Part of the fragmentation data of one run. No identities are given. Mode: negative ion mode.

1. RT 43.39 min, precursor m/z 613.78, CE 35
193.20 13
404.13 45
465.08 41
495.14 19
507.16 9
511.95 10
520.70 19
522.95 8
524.99 11
550.90 14
566.16 51
566.85 11
567.92 52
569.41 55
581.81 41
583.88 6
590.91 18
595.69 100
597.25 15

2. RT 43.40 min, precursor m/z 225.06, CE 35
207.10 100
209.06 16

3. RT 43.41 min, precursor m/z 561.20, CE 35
435.06 5
442.82 9
488.99 5
498.78 4
515.06 23
516.52 17
520.42 17
532.70 19
537.74 14
543.06 100
543.94 12
561.51 13

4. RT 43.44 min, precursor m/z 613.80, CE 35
365.81 7
455.46 11
479.34 88
529.31 10
530.08 9
550.32 9
555.22 24
567.18 52
567.92 100
568.75 7
581.93 61
591.97 97
595.78 36
603.92 13
611.71 9

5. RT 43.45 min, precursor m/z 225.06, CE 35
207.03 100
209.04 14

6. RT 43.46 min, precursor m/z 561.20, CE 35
306.33 6
419.75 17
433.09 16
465.21 10
470.34 7
486.87 5
492.94 8
496.84 38
498.39 12
505.04 18
512.80 17
514.84 100
516.06 21
516.76 4
518.86 23
523.45 19
524.19 25
528.67 48
537.83 66
542.80 20
543.98 34
551.49 9
552.28 10
552.93 26
560.91 16

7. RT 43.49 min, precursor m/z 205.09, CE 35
187.04 100

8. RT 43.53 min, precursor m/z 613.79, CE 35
441.95 9
456.17 14
471.23 13
489.61 5
500.10 29
512.95 21
517.51 17
541.81 17
542.74 7
543.75 23
545.39 20
550.25 24
551.40 6
568.02 28
570.78 15
577.07 47
578.36 10
581.58 100
590.54 30
595.47 77
600.27 13

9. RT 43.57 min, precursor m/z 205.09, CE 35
187.07 100

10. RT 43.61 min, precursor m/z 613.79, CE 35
331.14 12
439.98 8
469.43 18
485.82 14
508.18 35
511.70 20
532.21 18
550.74 6
560.37 42
564.61 24
567.07 63
568.03 55
576.94 26
577.85 5
580.87 20
583.93 6
587.77 25
595.49 100
596.32 39
598.82 31
603.88 76
604.85 25
611.81 61

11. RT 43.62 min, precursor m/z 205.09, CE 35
187.13 100

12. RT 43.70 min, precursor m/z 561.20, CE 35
336.23 22
357.14 50
469.04 60
477.98 33
491.80 65
498.76 22
504.93 26
511.05 11
514.74 18
515.34 98
517.74 21
523.78 15
528.56 30
533.84 62
537.93 14
542.66 100
543.64 54
550.97 21
551.77 78
560.95 33

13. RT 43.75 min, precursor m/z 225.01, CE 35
207.04 100
209.02 89

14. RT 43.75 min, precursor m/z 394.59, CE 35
266.07 7
266.72 28
293.49 44
299.03 11
305.23 12
309.89 11
319.12 10
322.24 22
330.80 9
336.24 7
337.23 31
348.08 28
349.35 25
350.21 28
359.19 20
376.06 70
377.05 100
385.07 41

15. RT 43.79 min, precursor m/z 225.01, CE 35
207.10 96
208.96 100

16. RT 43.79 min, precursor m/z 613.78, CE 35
223.50 29
315.18 7
327.27 21
366.88 10
410.10 16
459.35 38
507.30 9
523.10 5
526.10 8
527.12 16
545.79 8
551.40 7
555.64 12
567.82 100
576.43 10
580.60 14
586.68 25
591.78 16
595.29 29
605.69 59

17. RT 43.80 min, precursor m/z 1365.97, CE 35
759.26 100

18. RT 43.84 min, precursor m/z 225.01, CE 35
207.10 100
209.08 76

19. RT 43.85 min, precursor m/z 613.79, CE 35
361.26 5
387.02 31
389.07 8
459.03 7
480.50 26
499.30 13
507.54 8
541.98 7
551.78 7
567.27 8
567.91 7
568.58 12
577.17 46
581.37 25
584.73 10
590.95 100
595.11 30
598.65 16
603.83 37
613.77 28

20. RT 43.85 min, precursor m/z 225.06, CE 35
207.09 100
208.96 87

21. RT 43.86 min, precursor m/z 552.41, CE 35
306.06 6
406.90 20
463.57 9
468.07 16
478.74 7
484.21 36
488.99 10
506.08 27
506.87 13
509.29 11
524.33 57
528.98 26
533.85 32
534.99 84
542.30 30
543.18 100

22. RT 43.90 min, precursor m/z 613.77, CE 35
289.50 21
349.58 17
423.51 14
484.99 11
502.70 14
544.90 56
546.10 26
551.41 10
561.15 10
567.53 65
569.49 28
570.38 17
577.62 100
581.97 25
595.64 94
604.71 24

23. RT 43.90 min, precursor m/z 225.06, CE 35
206.98 100
208.96 68

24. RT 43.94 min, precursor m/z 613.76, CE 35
207.14 6
259.10 9
426.10 8
428.34 9
453.27 8
469.53 6
481.81 12
509.41 65
521.58 5
522.70 29
523.99 9
539.85 28
545.18 19
551.37 22
566.95 5
567.57 26
577.38 19
588.98 15
590.57 54
595.99 100
597.04 18
604.87 5
605.63 11

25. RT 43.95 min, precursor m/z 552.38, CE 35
361.24 13
378.89 18
395.04 5
402.87 10
404.32 8
422.05 15
434.81 10
455.18 6
456.20 13
460.08 8
468.01 10
474.93 12
489.92 16
493.77 8
504.09 8
505.88 29
506.77 12
508.36 13
511.05 24
514.25 9
524.73 10
525.54 5
528.89 17
534.15 100
534.96 6

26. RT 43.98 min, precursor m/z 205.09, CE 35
187.03 100

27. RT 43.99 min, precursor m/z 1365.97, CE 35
1206.10 43
1298.06 34
1303.98 41
1347.42 83
1348.42 43
1365.60 100

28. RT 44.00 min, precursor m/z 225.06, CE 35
207.10 100
208.96 39

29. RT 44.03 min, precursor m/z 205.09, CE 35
187.11 100

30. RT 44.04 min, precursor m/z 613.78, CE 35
374.07 19
403.53 21
517.63 10
518.46 12
524.20 23
549.84 13
550.68 11
567.13 45
567.93 7
571.85 32
577.54 100
586.92 11
591.41 33
593.08 9
595.29 76
595.95 66
605.05 60
614.11 15

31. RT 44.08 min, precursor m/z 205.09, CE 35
187.04 100

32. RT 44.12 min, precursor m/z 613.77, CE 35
301.26 36
425.28 27
470.07 25
471.06 8
480.78 5
499.94 100
524.05 20
528.09 18
545.02 11
549.35 27
555.99 6
566.88 64
567.81 66
568.44 9
574.19 16
578.34 18
585.85 5
593.48 23
596.46 53
597.31 15
598.90 10

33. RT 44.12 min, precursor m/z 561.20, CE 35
367.62 8
416.98 5
481.94 14
486.32 9
492.97 19
499.39 18
501.09 7
508.03 8
514.81 52
515.53 13
517.08 24
530.22 33
532.22 6
534.37 17
536.56 9
537.17 17
538.90 13
541.94 10
542.86 100
543.67 81
544.45 10
552.82 15
553.86 27

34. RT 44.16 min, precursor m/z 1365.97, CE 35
1291.45 100
1321.65 45

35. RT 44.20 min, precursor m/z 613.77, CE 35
367.02 6
426.25 10
463.90 9
465.15 7
467.69 7
468.67 7
483.02 4
523.46 15
524.11 7
527.90 11
539.92 6
545.85 5
553.25 6
556.81 5
566.83 16
567.87 39
569.02 17
570.73 7
571.76 8
582.06 15
595.11 30
595.99 100
596.71 9
604.29 54
605.63 7
613.83 4

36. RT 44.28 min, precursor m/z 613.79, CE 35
341.04 52
376.22 26
468.22 27
485.04 28
511.77 84
517.22 36
521.20 41
524.27 9
545.95 64
550.71 15
559.63 52
566.84 36
568.05 100
568.91 17
570.21 96
571.83 10
594.79 27
596.33 30
597.07 59

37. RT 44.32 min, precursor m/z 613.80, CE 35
406.76 19
431.34 31
439.02 18
454.68 15
467.98 20
507.58 23
517.45 18
528.23 20
567.03 38
581.56 15
586.82 36
591.52 66
595.34 80
596.09 20
603.97 100
605.77 21
613.51 59

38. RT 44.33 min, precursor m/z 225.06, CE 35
207.02 100
209.06 14

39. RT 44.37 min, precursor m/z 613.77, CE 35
310.83 11
367.66 10
425.09 7
454.82 6
477.74 5
482.98 6
504.14 13
525.21 23
539.20 12
541.21 4
567.25 70
568.07 19
573.07 6
573.98 13
593.75 6
595.17 100
596.08 16
604.90 15

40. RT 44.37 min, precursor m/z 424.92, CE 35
236.61 22
279.06 10
280.23 13
295.28 11
310.41 18
311.21 9
329.06 22
331.19 10
334.74 38
336.00 57
336.88 10
338.69 28
351.02 100
357.20 11
361.14 15
378.45 55
379.24 61
381.09 32
383.33 11
389.09 18
397.12 8
402.02 20
407.27 80
408.81 44

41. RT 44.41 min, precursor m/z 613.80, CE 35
281.19 10
387.03 21
465.35 74
468.78 49
474.56 19
507.08 14
513.06 6
519.18 9
521.95 25
529.97 24
539.41 11
545.13 7
551.10 51
552.28 52
559.38 37
567.04 32
567.85 36
576.03 42
577.30 14
582.26 19
589.77 17
592.61 38
593.58 11
595.09 77
595.83 100
596.67 23
604.07 52
606.94 18

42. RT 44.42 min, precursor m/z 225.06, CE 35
207.10 100
209.05 10

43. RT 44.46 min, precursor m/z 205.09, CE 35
187.03 100

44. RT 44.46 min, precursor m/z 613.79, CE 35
331.47 15
333.17 27
341.11 25
398.20 15
403.02 23
474.45 22
485.16 27
490.23 13
493.81 21
517.93 14
549.43 54
561.71 20
568.37 13
569.39 54
572.87 45
578.09 33
592.94 14
595.22 100
596.46 14
598.98 19
604.29 40

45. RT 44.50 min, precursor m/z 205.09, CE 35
187.15 100

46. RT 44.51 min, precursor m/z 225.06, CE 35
207.02 100
209.12 11

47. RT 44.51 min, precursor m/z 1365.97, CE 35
1283.95 100

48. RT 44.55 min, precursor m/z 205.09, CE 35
187.03 100

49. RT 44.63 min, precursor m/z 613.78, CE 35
233.22 17
466.95 9
484.17 9
485.78 17
522.75 19
524.06 10
526.96 18
545.74 6
548.16 19
563.66 34
567.60 100
569.35 5
582.26 19
593.76 20
594.84 43
595.95 17
596.88 13

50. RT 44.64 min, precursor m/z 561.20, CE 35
401.02 18
416.66 15
419.10 7
478.15 14
496.73 12
497.34 11
499.10 19
509.48 7
515.27 11
516.03 26
518.02 24
519.14 24
524.72 5
543.09 100
543.93 12
551.48 21
560.89 24

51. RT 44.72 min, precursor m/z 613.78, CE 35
420.29 19
421.21 5
453.72 6
457.64 19
473.16 7
479.17 22
481.87 5
525.43 24
528.51 82
531.37 14
535.91 17
540.06 23
548.92 24
566.79 35
567.84 49
575.55 13
586.05 32
586.67 21
595.17 32
595.93 11
604.43 100
614.06 22

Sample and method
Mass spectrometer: LTQ-FT (Thermo Fisher Scientific)
Sample: blank or medium control
Title: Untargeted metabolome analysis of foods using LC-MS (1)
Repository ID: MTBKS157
